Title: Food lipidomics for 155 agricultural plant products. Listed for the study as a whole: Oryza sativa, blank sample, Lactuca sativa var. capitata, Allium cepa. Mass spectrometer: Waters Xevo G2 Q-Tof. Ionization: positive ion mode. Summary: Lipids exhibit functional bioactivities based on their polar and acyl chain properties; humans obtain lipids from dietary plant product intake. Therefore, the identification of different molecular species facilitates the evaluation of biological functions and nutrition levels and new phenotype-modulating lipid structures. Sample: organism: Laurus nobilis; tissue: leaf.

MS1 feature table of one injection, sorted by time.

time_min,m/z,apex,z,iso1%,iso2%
10.29,871.592,4.9e2,-,-,-
10.30,913.850,2.4e3,1,47,-
10.30,888.846,8.5e2,-,-,-
10.30,1135.018,7.9e2,-,-,-
10.30,934.854,6.8e2,-,-,-
10.30,1074.917,4.9e2,-,-,-
10.30,1250.079,4.8e2,-,-,-
10.30,1106.998,9.8e2,-,-,-
10.30,188.958,8.7e2,-,-,-
10.30,938.876,6.5e2,-,-,-
10.30,928.853,6.5e2,-,-,-
10.30,690.511,4.6e2,-,-,-
10.30,1109.041,4.3e2,-,-,-
10.30,233.147,3.8e2,-,-,-
10.31,1237.122,4.7e2,-,-,-
10.31,1001.717,4.3e2,-,-,-
10.31,149.931,1.2e3,-,-,-
10.32,935.869,7.0e2,-,-,-
10.32,1051.903,6.9e2,-,-,-
10.32,1134.025,4.8e2,-,-,-
10.32,1011.903,4.7e2,-,-,-
10.32,1091.941,8.3e2,-,-,-
10.32,427.376,5.3e2,-,-,-
10.33,972.887,6.9e2,-,-,-
10.33,128.108,6.4e2,-,-,-
10.33,938.859,5.2e2,-,-,-
10.33,151.120,5.3e2,-,-,-
10.33,167.032,4.5e2,-,-,-
10.33,690.486,4.2e2,-,-,-
10.33,169.134,1.2e3,-,-,-
10.33,125.106,5.9e2,-,-,-
10.33,392.283,5.7e2,-,-,-
10.34,1238.109,6.9e2,-,-,-
10.34,953.888,3.9e2,-,-,-
10.34,190.955,9.0e2,-,-,-
10.34,899.810,6.7e2,-,-,-
10.34,1010.895,5.7e2,-,-,-
10.34,111.087,4.4e2,-,-,-
10.34,1003.718,4.3e2,-,-,-
10.34,1135.039,3.9e2,-,-,-
10.35,188.959,9.6e2,-,-,-
10.35,972.907,6.8e2,-,-,-
10.35,1014.910,6.6e2,-,-,-
10.35,690.523,4.6e2,-,-,-
10.36,1136.050,7.6e2,-,-,-
10.36,129.101,4.0e2,-,-,-
10.36,955.893,3.8e2,-,-,-
10.37,939.860,7.2e2,-,-,-
10.37,199.170,4.1e2,-,-,-
10.38,871.563,9.1e2,-,-,-
10.38,188.956,7.3e2,-,-,-
10.39,940.909,1.4e3,-,-,-
10.39,904.826,5.9e2,-,-,-
10.39,998.919,5.8e2,-,-,-
10.39,1001.899,5.2e2,-,-,-
10.41,939.884,2.2e3,-,-,-
10.41,169.131,8.2e2,-,-,-
10.41,932.830,5.9e2,-,-,-
10.41,699.662,5.7e2,-,-,-
10.43,960.892,1.2e3,-,-,-
10.43,903.806,1.0e3,-,-,-
10.43,1206.053,6.6e2,-,-,-
10.43,301.216,4.9e2,-,-,-
10.43,1042.973,4.9e2,-,-,-
10.43,997.914,4.1e2,-,-,-
10.44,977.703,2.6e3,1,53,-
10.44,901.868,1.3e3,1,31,-
10.44,682.634,7.5e2,-,-,-
10.44,1042.932,5.4e2,1,73,-
10.44,1010.929,5.0e2,1,30,-
10.44,982.896,4.5e2,1,80,-
10.46,977.715,2.6e3,1,53,-
10.46,975.706,2.3e3,1,74,-
10.46,613.569,1.5e3,1,52,-
10.46,891.788,8.9e2,1,64,-
10.46,986.914,6.4e2,1,51,36
10.46,982.913,4.0e2,1,89,-
10.49,1001.715,1.4e3,1,36,-
10.49,952.875,1.2e3,-,-,-
10.49,970.936,7.9e2,-,-,-
10.49,916.883,4.9e2,-,-,-
10.51,953.879,2.4e3,-,-,-
10.51,952.889,1.0e3,-,-,-
10.51,948.859,7.0e2,-,-,-
10.51,1004.726,6.3e2,-,-,-
10.51,922.886,4.1e2,-,-,-
10.54,147.929,1.2e3,-,-,-
10.54,894.530,4.4e2,-,-,-
10.54,338.342,4.0e2,-,-,-
10.54,968.878,1.5e3,-,-,-
10.54,114.092,6.0e2,-,-,-
10.54,170.128,1.4e3,-,-,-
10.54,188.958,9.8e2,-,-,-
10.54,871.552,7.0e2,1,48,-
10.55,169.134,7.0e2,-,-,-
10.55,1221.043,1.4e3,-,-,-
10.55,915.877,7.2e2,-,-,-
10.55,942.896,4.2e2,-,-,-
10.56,1019.910,5.9e2,-,-,-
10.56,888.856,6.9e2,-,-,-
10.56,1067.756,4.8e2,1,45,-
10.57,914.882,9.9e2,-,-,-
10.57,301.219,6.2e2,-,-,-
10.57,971.924,5.3e2,-,-,-
10.57,171.147,5.2e2,-,-,-
10.57,688.487,5.2e2,-,-,-
10.57,125.107,5.0e2,-,-,-
10.58,391.280,1.4e3,-,-,-
10.58,169.131,8.2e2,-,-,-
10.58,871.578,7.1e2,1,71,-
10.58,1125.043,5.6e2,-,-,-
10.59,955.891,5.0e2,-,-,-
10.59,427.381,4.9e2,-,-,-
10.59,987.912,4.3e2,-,-,-
10.59,391.287,1.2e3,-,-,-
10.59,970.914,1.2e3,-,-,-
10.59,147.932,1.1e3,-,-,-
10.59,871.564,7.0e2,-,-,-
10.59,690.500,5.5e2,-,-,-
10.59,279.159,5.2e2,-,-,-
10.59,1222.043,4.5e2,-,-,-
10.59,1039.971,4.1e2,-,-,-
10.59,893.534,3.9e2,-,-,-
10.60,1017.760,6.8e2,-,-,-
10.60,301.215,5.1e2,-,-,-
10.61,429.368,4.4e2,-,-,-
10.63,971.849,9.5e2,-,-,-
10.63,995.931,8.0e2,-,-,-
10.63,994.919,7.4e2,-,-,-
10.64,1057.770,1.8e3,1,62,11
10.64,982.917,1.6e3,-,-,-
10.64,1055.757,1.2e3,1,79,-
10.64,749.697,9.4e2,-,-,-
10.66,955.934,1.2e3,-,-,-
10.66,1037.943,4.8e2,1,84,-
10.67,888.858,1.3e3,-,-,-
10.67,933.795,1.1e3,-,-,-
10.67,183.149,5.7e2,-,-,-
10.67,974.895,3.8e2,-,-,-
10.69,917.826,2.4e3,1,67,-
10.69,889.844,8.5e2,-,-,-
10.69,1219.009,7.3e2,-,-,-
10.69,939.887,3.8e2,-,-,-
10.70,940.892,2.2e3,1,47,30
10.70,926.888,1.5e3,1,70,-
10.70,941.884,1.0e3,1,65,-
10.70,128.108,4.8e2,-,-,-
10.70,994.947,3.8e2,-,-,-
10.71,983.913,9.3e2,1,48,-
10.71,156.111,4.7e2,-,-,-
10.71,983.956,4.0e2,-,-,-
10.72,926.856,1.6e3,1,79,-
10.72,1028.949,1.2e3,1,55,-
10.72,190.952,7.8e2,-,-,-
10.72,916.864,6.4e2,-,-,-
10.72,1042.958,4.6e2,-,-,-
10.72,129.101,4.6e2,-,-,-
10.73,1127.056,1.7e3,1,109,-
10.73,864.846,1.3e3,1,59,-
10.73,872.559,5.3e2,-,-,-
10.76,1266.139,6.0e2,-,-,-
10.77,979.852,1.1e3,-,-,-
10.77,978.859,1.1e3,-,-,-
10.77,1217.913,4.6e2,-,-,-
10.77,936.887,3.9e2,1,78,-
10.77,962.900,7.2e2,-,-,-
10.77,1129.051,6.5e2,-,-,-
10.77,950.896,4.9e2,-,-,-
10.77,171.136,4.3e2,-,-,-
10.77,167.033,4.2e2,-,-,-
10.78,149.028,5.6e2,-,-,-
10.78,155.116,4.8e2,-,-,-
10.78,1218.941,4.4e2,-,-,-
10.78,955.914,8.4e2,-,-,-
10.78,190.961,5.2e2,-,-,-
10.78,207.167,4.9e2,-,-,-
10.79,147.932,8.6e2,-,-,-
10.79,1185.114,5.1e2,-,-,-
10.79,129.106,4.2e2,-,-,-
10.79,139.122,3.8e2,-,-,-
10.80,169.131,1.2e3,-,-,-
10.80,970.914,1.0e3,1,27,-
10.80,128.105,7.4e2,-,-,-
10.80,871.574,7.0e2,-,-,-
10.80,171.149,5.6e2,-,-,-
10.80,900.845,5.5e2,-,-,-
10.80,1217.938,4.2e2,-,-,-
10.80,111.092,9.8e2,-,-,-
10.80,916.873,5.9e2,-,-,-
10.81,954.910,1.1e3,-,-,-
10.81,864.831,5.0e2,-,-,-
10.81,1059.788,4.7e2,-,-,-
10.81,1038.987,4.1e2,-,-,-
10.81,1010.931,8.6e2,-,-,-
10.81,1057.783,7.9e2,-,-,-
10.82,427.378,8.0e2,-,-,-
10.82,1009.940,6.0e2,-,-,-
10.82,893.531,4.3e2,-,-,-
10.82,301.217,4.1e2,-,-,-
10.82,392.290,4.1e2,-,-,-
10.82,1489.391,3.8e2,-,-,-
10.82,871.578,1.2e3,1,43,-
10.82,978.851,6.0e2,-,-,-
10.82,863.830,5.1e2,-,-,-
10.82,279.159,5.7e2,-,-,-
10.82,183.149,5.4e2,-,-,-
10.82,1046.953,4.7e2,-,-,-
10.83,1009.917,6.0e2,-,-,-
10.83,1007.895,8.0e2,-,-,-
10.83,188.961,8.0e2,-,-,-
10.83,1127.078,5.2e2,-,-,-
10.83,1128.065,4.0e2,-,-,-
10.84,139.124,5.9e2,-,-,-
10.85,1233.098,6.9e2,1,108,-
10.85,207.162,4.9e2,-,-,-
10.85,863.871,4.9e2,1,69,-
10.85,1087.958,3.9e2,-,-,-
10.86,871.560,5.9e2,-,-,-
10.86,1293.152,3.8e2,-,-,-
10.86,688.492,3.8e2,-,-,-
10.86,1235.072,3.8e2,-,-,-
10.86,1133.782,4.5e2,-,-,-
10.86,171.149,4.3e2,-,-,-
10.86,1006.917,4.3e2,-,-,-
10.86,391.281,1.5e3,-,-,-
10.86,862.852,1.1e3,-,-,-
10.86,301.223,5.2e2,-,-,-
10.86,893.543,4.8e2,1,58,-
10.86,338.344,3.8e2,-,-,-
10.89,1085.969,2.2e3,-,-,-
10.89,1135.808,1.2e3,1,87,18
10.89,1133.818,8.1e2,1,83,-
10.89,714.504,6.5e2,-,-,-
10.91,967.907,2.2e3,-,-,-
10.91,959.845,1.4e3,1,69,-
10.91,931.838,1.3e3,-,-,-
10.91,170.129,1.2e3,1,20,-
10.91,169.134,8.4e2,-,-,-
10.91,129.104,4.3e2,-,-,-
10.91,1011.948,4.1e2,-,-,-
10.91,690.488,4.0e2,-,-,-
10.94,698.648,1.5e3,1,64,-
10.94,682.630,1.3e3,-,-,-
10.94,986.873,1.1e3,-,-,-
10.94,1050.921,5.5e2,-,-,-
10.94,1038.944,3.9e2,1,53,-
10.94,1071.981,3.8e2,-,-,-
10.96,984.918,9.6e2,-,-,-
10.96,1038.981,6.1e2,-,-,-
10.96,301.213,3.9e2,-,-,-
10.99,1071.778,2.4e3,1,51,20
10.99,698.666,1.3e3,1,29,-
10.99,1010.944,7.1e2,-,-,-
10.99,916.883,6.9e2,-,-,-
10.99,975.801,6.3e2,-,-,-
10.99,1036.944,5.3e2,-,-,-
10.99,1050.967,4.1e2,-,-,-
11.01,1069.779,1.9e3,1,66,-
11.01,1249.054,1.5e3,-,-,-
11.01,1008.936,1.3e3,-,-,-
11.01,149.025,1.0e3,-,-,-
11.01,1007.932,7.3e2,-,-,-
11.01,690.507,4.8e2,-,-,-
11.01,1006.949,4.7e2,-,-,-
11.02,1248.068,2.2e3,-,-,-
11.02,1025.933,4.0e2,-,-,-
11.05,147.930,1.2e3,-,-,-
11.06,279.160,4.0e2,-,-,-
11.06,449.343,3.9e2,-,-,-
11.07,1006.930,6.3e2,-,-,-
11.07,1249.072,9.1e2,-,-,-
11.07,958.924,8.7e2,-,-,-
11.07,1289.091,4.5e2,-,-,-
11.08,1247.060,2.5e3,-,-,-
11.08,169.136,6.3e2,-,-,-
11.08,871.561,6.2e2,-,-,-
11.08,896.842,5.4e2,-,-,-
11.08,1047.766,4.2e2,-,-,-
11.08,1274.085,3.8e2,-,-,-
11.10,1046.959,1.2e3,1,77,-
11.10,688.499,4.3e2,-,-,-
11.11,1024.933,1.2e3,-,-,-
11.11,876.862,7.8e2,-,-,-
11.11,959.893,6.5e2,-,-,-
11.11,1087.814,5.7e2,-,-,-
11.11,1273.072,5.2e2,1,62,-
11.12,169.131,1.2e3,-,-,-
11.12,1047.778,6.8e2,1,85,-
11.13,1015.870,5.1e2,-,-,-
11.13,1010.942,5.0e2,-,-,-
11.14,1064.962,1.1e3,1,65,-
11.14,1050.945,7.2e2,-,-,-
11.14,1024.986,5.0e2,-,-,-
11.14,233.151,4.7e2,-,-,-
11.15,749.689,1.2e3,1,69,-
11.15,766.716,1.1e3,1,46,-
11.15,1066.978,5.8e2,-,-,-
11.15,1112.006,5.6e2,-,-,-
11.16,1009.940,7.0e2,-,-,-
11.16,877.875,6.2e2,-,-,-
11.16,995.802,5.7e2,-,-,-
11.16,1015.848,4.8e2,1,76,-
11.17,1022.955,2.0e3,-,-,-
11.17,1023.945,1.7e3,-,-,-
11.17,1000.886,1.1e3,1,38,-
11.17,170.134,7.2e2,-,-,-
11.17,995.755,7.1e2,-,-,-
11.20,1020.936,1.2e3,1,93,-
11.20,968.931,1.2e3,-,-,-
11.20,715.509,5.3e2,-,-,-
11.20,1065.992,3.9e2,-,-,-
11.21,1084.818,1.5e3,-,-,-
11.21,943.924,6.1e2,-,-,-
11.23,1024.962,8.3e2,-,-,-
11.23,945.847,4.3e2,-,-,-
11.24,1010.958,6.5e2,-,-,-
11.24,1011.942,4.8e2,-,-,-
11.25,125.108,6.6e2,-,-,-
11.26,954.906,1.4e3,-,-,-
11.26,167.036,4.1e2,-,-,-
11.27,969.913,9.3e2,-,-,-
11.27,1085.787,8.4e2,-,-,-
11.27,945.862,8.1e2,-,-,-
11.27,171.151,5.3e2,-,-,-
11.27,139.124,4.4e2,-,-,-
11.27,147.933,1.0e3,-,-,-
11.28,170.129,1.6e3,-,-,-
11.28,980.905,1.0e3,-,-,-
11.28,871.565,6.8e2,1,39,-
11.28,946.851,6.5e2,-,-,-
11.28,894.862,4.4e2,-,-,-
11.28,207.162,4.0e2,-,-,-
11.28,1193.117,4.0e2,-,-,-
11.29,190.958,1.2e3,-,-,-
11.29,142.123,4.0e2,-,-,-
11.29,968.899,6.3e2,-,-,-
11.29,1022.924,5.5e2,-,-,-
11.29,919.905,4.5e2,1,72,-
11.29,872.589,4.0e2,-,-,-
11.30,427.372,6.7e2,-,-,-
11.30,1037.954,5.4e2,-,-,-
11.30,945.843,4.3e2,-,-,-
11.30,1262.091,3.8e2,-,-,-
11.31,892.876,2.0e3,-,-,-
11.31,955.906,1.1e3,-,-,-
11.31,129.103,5.5e2,-,-,-
11.31,301.214,4.0e2,-,-,-
11.31,219.175,3.8e2,-,-,-
11.31,1010.941,3.8e2,1,60,-
11.31,1089.004,8.6e2,-,-,-
11.31,1036.973,7.6e2,-,-,-
11.31,980.924,6.9e2,-,-,-
11.31,1034.934,4.5e2,-,-,-
11.32,1089.974,4.6e2,-,-,-
11.32,893.875,1.0e3,-,-,-
11.32,871.575,5.7e2,1,67,-
11.32,894.894,4.1e2,-,-,-
11.33,1088.958,4.0e2,-,-,-
11.33,1006.891,4.0e2,-,-,-
11.33,918.896,1.1e3,-,-,-
11.33,1087.976,1.0e3,-,-,-
11.33,688.484,4.6e2,1,58,-
11.33,151.121,3.8e2,-,-,-
11.33,147.929,1.2e3,-,-,-
11.33,427.380,5.6e2,-,-,-
11.33,995.919,5.3e2,-,-,-
11.33,171.151,4.6e2,-,-,-
11.34,1088.823,1.1e3,-,-,-
11.34,1039.974,9.6e2,-,-,-
11.34,1261.121,4.1e2,-,-,-
11.34,893.888,9.1e2,-,-,-
11.34,427.374,5.9e2,-,-,-
11.35,919.888,8.1e2,-,-,-
11.35,1085.826,6.1e2,-,-,-
11.35,1020.942,3.9e2,-,-,-
11.35,1038.964,1.7e3,-,-,-
11.35,1024.955,6.0e2,-,-,-
11.36,872.542,5.1e2,-,-,-
11.37,1025.972,4.8e2,-,-,-
11.37,543.492,4.5e2,-,-,-
11.37,690.499,5.6e2,-,-,-
11.37,1006.862,4.8e2,-,-,-
11.37,871.588,4.3e2,-,-,-
11.37,998.950,2.6e3,1,33,12
11.37,1037.968,1.2e3,-,-,-
11.37,188.957,9.0e2,-,-,-
11.37,139.124,5.0e2,-,-,-
11.38,1087.831,9.2e2,-,-,-
11.38,1076.987,6.7e2,1,65,-
11.38,1195.099,6.2e2,-,-,-
11.38,279.160,4.2e2,-,-,-
11.39,1038.984,1.2e3,-,-,-
11.39,1085.805,7.0e2,-,-,-
11.39,128.109,5.4e2,-,-,-
11.39,893.532,4.9e2,-,-,-
11.39,392.288,4.2e2,-,-,-
11.39,688.493,3.9e2,-,-,-
11.39,1086.825,6.2e2,-,-,-
11.39,114.088,3.9e2,-,-,-
11.40,1087.809,7.9e2,-,-,-
